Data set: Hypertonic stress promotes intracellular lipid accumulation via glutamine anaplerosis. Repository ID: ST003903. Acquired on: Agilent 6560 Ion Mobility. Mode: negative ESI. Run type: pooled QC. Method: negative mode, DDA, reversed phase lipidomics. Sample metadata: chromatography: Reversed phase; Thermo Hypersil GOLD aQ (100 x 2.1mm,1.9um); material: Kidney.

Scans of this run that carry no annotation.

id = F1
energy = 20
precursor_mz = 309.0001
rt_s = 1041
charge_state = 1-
109.1002=8.7,
111.0268=57.9,
140.8316=10.3,
144.0230=16.5,
147.9667=9.6,
148.0061=72.4,
161.9465=9.1,
204.9851=100.0,
205.0256=97.8,
209.1519=60.1,
240.9877=57.2,
265.0573=69.2,
268.9961=30.1,
293.0715=10.7

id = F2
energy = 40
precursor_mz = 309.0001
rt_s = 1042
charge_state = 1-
117.0150=100.0,
121.0105=90.7,
122.0578=71.2,
127.0587=8.5,
128.9967=98.8,
140.9967=50.4,
164.1568=12.1,
178.9968=51.2,
219.2104=12.0,
240.0146=6.2,
244.7725=12.9,
245.2052=36.9,
252.9222=8.6,
302.2546=8.7

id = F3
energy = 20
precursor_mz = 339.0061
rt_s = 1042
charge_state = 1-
161.0039=98.7,
168.0782=34.5,
170.9891=50.0,
212.9961=49.0,
222.9765=92.3,
234.9970=60.6,
252.9872=44.6,
254.9823=34.4,
258.9749=99.4,
259.0286=60.3,
278.9905=100.0,
279.0027=60.0,
297.2414=56.6,
298.9789=89.8

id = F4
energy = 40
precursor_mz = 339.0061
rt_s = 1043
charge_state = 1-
123.1025=64.0,
124.9941=17.2,
129.1246=20.0,
157.0726=10.3,
169.8978=11.4,
184.8239=15.0,
185.0650=13.3,
198.2022=10.3,
202.9939=100.0,
236.0669=23.7,
258.9745=74.5,
265.1477=39.2,
312.2610=11.8,
324.9199=14.2

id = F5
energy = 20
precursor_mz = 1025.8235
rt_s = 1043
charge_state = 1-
255.2293=58.1,
257.0034=28.4,
396.9940=28.8,
397.3642=35.2,
424.0476=38.3,
473.2744=43.3,
509.0124=43.1,
691.0344=30.7,
758.0338=35.8,
898.0413=36.5,
901.2570=40.0,
957.7833=26.9,
1008.1562=32.6,
1025.8252=100.0

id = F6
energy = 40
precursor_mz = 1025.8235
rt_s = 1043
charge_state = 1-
237.0141=89.4,
281.2422=88.0,
295.0342=89.7,
330.9837=81.6,
404.9939=93.9,
405.2724=93.8,
473.7386=94.6,
502.0298=96.7,
542.0192=79.5,
593.0298=85.1,
625.9176=83.7,
635.0114=100.0,
742.0579=92.5,
1006.0605=96.5

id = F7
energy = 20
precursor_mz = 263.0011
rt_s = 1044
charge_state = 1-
113.0154=17.5,
118.8770=17.9,
118.9015=31.5,
126.9040=82.4,
128.9933=76.1,
143.1432=78.3,
145.9899=19.2,
147.8906=27.4,
155.0098=67.1,
166.9577=16.5,
173.9383=20.7,
202.9537=17.8,
206.2460=44.3,
243.0079=100.0

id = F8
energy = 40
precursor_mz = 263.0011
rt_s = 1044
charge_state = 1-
113.8685=4.3,
121.9154=5.8,
128.9952=100.0,
129.0416=8.8,
134.9865=32.9,
143.9430=19.1,
163.1610=10.9,
170.8161=7.0,
190.7697=9.2,
202.9941=57.1,
204.7705=21.9,
207.0354=5.4,
216.8899=6.1,
242.2930=7.6

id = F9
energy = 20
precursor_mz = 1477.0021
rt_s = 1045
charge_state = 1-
236.9104=8.5,
250.9889=4.3,
279.2321=12.9,
303.0478=6.8,
575.6401=5.0,
694.9818=4.2,
771.3397=4.3,
1093.0697=5.2,
1151.0610=4.9,
1287.1865=3.9,
1377.0964=5.4,
1433.1542=4.1,
1457.1958=5.2,
1476.9938=100.0

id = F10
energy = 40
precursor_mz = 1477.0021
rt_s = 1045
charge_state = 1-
116.9870=8.7,
342.9754=7.8,
408.2151=7.7,
504.9931=7.2,
526.9811=7.1,
544.9612=11.9,
652.9803=6.9,
697.4892=7.4,
698.4857=8.4,
720.4629=8.4,
721.3442=6.6,
786.0294=8.9,
1114.6709=6.4,
1476.9927=100.0

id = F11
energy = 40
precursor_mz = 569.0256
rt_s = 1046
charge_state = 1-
168.0289=75.4,
173.0030=96.8,
178.9898=80.6,
217.1155=68.7,
218.9906=70.5,
238.9946=93.2,
317.0034=51.7,
317.0287=60.9,
329.0005=57.6,
348.0035=45.0,
353.9992=62.7,
364.9760=100.0,
379.1956=71.7,
411.9993=42.9

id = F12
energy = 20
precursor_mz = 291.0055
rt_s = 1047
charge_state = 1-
142.9187=10.1,
157.0738=8.3,
167.8033=12.8,
187.8565=20.4,
194.7713=6.3,
203.0110=74.4,
205.0393=50.9,
221.8751=10.7,
234.0672=100.0,
254.0403=10.7,
254.1040=6.9,
267.2746=6.4,
269.2851=8.2,
282.1347=7.0
